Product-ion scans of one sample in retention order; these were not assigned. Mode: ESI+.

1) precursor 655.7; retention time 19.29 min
mz <- c(459.4, 475.5, 476.3, 493.5, 535.5, 565.5, 569.4, 611.6, 637.6, 655.7)
RelativeIntensity <- c(13, 100, 12, 28, 23, 9, 47, 17, 7, 33)

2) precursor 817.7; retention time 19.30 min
mz <- c(435.4, 551.6, 569.6, 581.5, 599.6, 713.6, 755.7, 757.6, 773.7, 799.6)
RelativeIntensity <- c(14, 20, 69, 22, 41, 18, 34, 92, 100, 70)

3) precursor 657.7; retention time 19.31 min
mz <- c(476.4, 477.5, 493.2, 532.7, 553.7, 571.3, 597.6, 613.5, 639.6, 657.6)
RelativeIntensity <- c(21, 100, 14, 20, 23, 50, 22, 18, 62, 74)

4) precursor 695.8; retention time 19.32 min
mz <- c(503.3, 521.5, 522.6, 605.4, 635.5, 636.6, 647.6, 653.7, 677.4, 695.6)
RelativeIntensity <- c(6, 26, 19, 11, 100, 53, 6, 6, 5, 14)

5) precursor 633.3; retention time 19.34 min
mz <- c(339.7, 387.4, 395.5, 417.4, 435.5, 453.5, 479.6, 559.5, 589.8, 615.5)
RelativeIntensity <- c(43, 30, 54, 51, 42, 100, 18, 41, 18, 52)

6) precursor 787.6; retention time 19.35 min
mz <- c(551.5, 569.5, 665.6, 683.5, 725.6, 726.6, 727.7, 742.7, 743.7, 769.6)
RelativeIntensity <- c(31, 100, 3, 11, 34, 3, 12, 6, 76, 64)

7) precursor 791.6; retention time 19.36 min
mz <- c(665.6, 705.5, 728.9, 729.7, 745.7, 747.4, 769.4, 771.9, 772.8, 773.6)
RelativeIntensity <- c(9, 86, 6, 17, 3, 100, 4, 3, 10, 35)

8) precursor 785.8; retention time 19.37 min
mz <- c(507.5, 549.6, 567.5, 663.6, 681.5, 699.6, 723.6, 725.6, 741.6, 767.6)
RelativeIntensity <- c(9, 11, 100, 4, 46, 4, 14, 52, 100, 41)

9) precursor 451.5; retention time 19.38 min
mz <- c(335.4, 353.5, 361.3, 363.3, 377.4, 379.4, 381.5, 415.5, 423.5, 433.6)
RelativeIntensity <- c(12, 8, 7, 9, 7, 13, 12, 13, 14, 100)

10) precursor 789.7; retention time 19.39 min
mz <- c(553.6, 570.5, 571.6, 685.7, 727.6, 744.8, 745.7, 770.1, 770.9, 771.6)
RelativeIntensity <- c(3, 6, 5, 4, 63, 9, 83, 3, 9, 100)

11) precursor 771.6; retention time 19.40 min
mz <- c(551.6, 552.6, 553.5, 666.8, 667.6, 685.6, 711.5, 726.7, 727.6, 753.7)
RelativeIntensity <- c(6, 9, 22, 9, 36, 6, 21, 7, 100, 6)

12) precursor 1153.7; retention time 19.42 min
mz <- c(725.7, 745.8, 769.6, 770.5, 771.7, 779.1, 779.8, 787.8, 789.5, 790.7)
RelativeIntensity <- c(11, 9, 100, 29, 10, 10, 62, 8, 95, 24)

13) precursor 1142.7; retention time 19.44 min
mz <- c(420.4, 527.6, 908.5, 910.5, 980.5, 1024.5, 1084.8, 1102.0, 1112.9, 1122.0)
RelativeIntensity <- c(37, 59, 82, 65, 44, 66, 86, 34, 100, 34)

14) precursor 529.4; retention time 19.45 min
mz <- c(353.3, 379.5, 397.5, 415.4, 433.5, 451.5, 469.5, 471.6, 493.5, 511.5)
RelativeIntensity <- c(15, 12, 22, 10, 25, 37, 24, 7, 16, 100)

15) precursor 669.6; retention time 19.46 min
mz <- c(433.5, 450.7, 451.5, 597.6, 625.5, 651.5)
RelativeIntensity <- c(24, 2, 11, 3, 100, 2)

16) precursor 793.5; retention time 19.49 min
mz <- c(666.8, 667.6, 705.7, 706.8, 707.6, 728.0, 748.8, 749.6, 771.0, 771.7)
RelativeIntensity <- c(4, 12, 3, 14, 100, 4, 12, 25, 10, 3)

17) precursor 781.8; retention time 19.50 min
mz <- c(705.6, 707.6, 725.7, 726.6, 737.0, 737.7, 759.0, 769.6, 770.6, 771.6)
RelativeIntensity <- c(44, 49, 86, 50, 94, 71, 55, 100, 45, 48)

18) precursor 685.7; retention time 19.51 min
mz <- c(527.5, 528.5, 569.5, 625.5, 626.6, 641.7, 667.5, 668.5, 670.5, 685.7)
RelativeIntensity <- c(100, 15, 2, 80, 12, 6, 22, 2, 3, 7)

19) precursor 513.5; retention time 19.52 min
mz <- c(337.3, 363.5, 381.4, 395.4, 399.5, 413.6, 417.5, 435.5, 453.4, 495.5)
RelativeIntensity <- c(5, 8, 47, 6, 22, 8, 22, 100, 82, 45)

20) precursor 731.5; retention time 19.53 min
mz <- c(417.6, 435.5, 652.6, 653.7, 670.6, 671.6, 686.6, 687.6, 712.6, 713.6)
RelativeIntensity <- c(12, 21, 16, 12, 42, 47, 70, 45, 100, 29)

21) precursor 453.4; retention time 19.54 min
mz <- c(247.2, 337.3, 351.4, 381.5, 383.5, 407.5, 417.5, 423.6, 425.5, 435.4)
RelativeIntensity <- c(16, 12, 11, 8, 8, 9, 15, 7, 26, 100)

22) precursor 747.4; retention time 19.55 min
mz <- c(433.5, 451.4, 511.5, 633.5, 669.5, 687.5, 702.6, 703.6, 728.8, 729.7)
RelativeIntensity <- c(27, 34, 27, 22, 29, 62, 27, 26, 48, 100)

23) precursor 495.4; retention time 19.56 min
mz <- c(309.3, 337.4, 351.5, 363.3, 379.4, 381.5, 417.5, 435.4, 453.4, 477.5)
RelativeIntensity <- c(5, 5, 5, 10, 7, 18, 44, 100, 6, 22)

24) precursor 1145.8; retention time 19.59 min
mz <- c(665.7, 667.7, 727.6, 769.6, 770.7, 771.7, 772.7, 774.1, 787.7, 1027.4)
RelativeIntensity <- c(4, 4, 5, 13, 23, 100, 18, 4, 3, 4)

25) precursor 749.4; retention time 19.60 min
mz <- c(381.5, 417.4, 435.5, 453.4, 663.6, 667.7, 671.6, 689.6, 730.5, 731.5)
RelativeIntensity <- c(20, 22, 24, 22, 100, 26, 32, 38, 92, 27)

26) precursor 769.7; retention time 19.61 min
mz <- c(491.5, 551.6, 605.6, 665.6, 683.6, 709.6, 725.6)
RelativeIntensity <- c(4, 18, 3, 29, 4, 26, 100)

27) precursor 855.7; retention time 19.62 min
mz <- c(491.6, 551.5, 689.6, 707.6, 749.6, 751.6, 767.5, 795.6, 811.6, 837.7)
RelativeIntensity <- c(10, 75, 9, 33, 42, 20, 70, 21, 100, 11)

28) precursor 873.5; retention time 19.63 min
mz <- c(551.6, 569.5, 725.7, 767.8, 769.6, 785.6, 811.6, 813.6, 829.6, 855.6)
RelativeIntensity <- c(29, 68, 23, 22, 24, 39, 39, 44, 59, 100)

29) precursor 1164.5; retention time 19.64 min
mz <- c(743.7, 771.6, 772.7, 781.8, 787.6, 788.7, 789.7, 790.7, 791.5, 793.5)
RelativeIntensity <- c(13, 22, 8, 8, 28, 24, 100, 27, 16, 12)

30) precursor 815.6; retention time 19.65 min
mz <- c(415.5, 433.5, 493.5, 727.7, 737.6, 753.7, 755.6, 771.6, 772.6, 797.5)
RelativeIntensity <- c(7, 10, 6, 11, 15, 12, 34, 51, 7, 100)

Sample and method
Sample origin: Actaea racemosa
Acquired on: LTQ XL
Material: seed extract
Study: Analysis of botanicals and botanical supplements by LC-MS/MS-based molecular networking: approaches for annotating plant metabolites and authentication
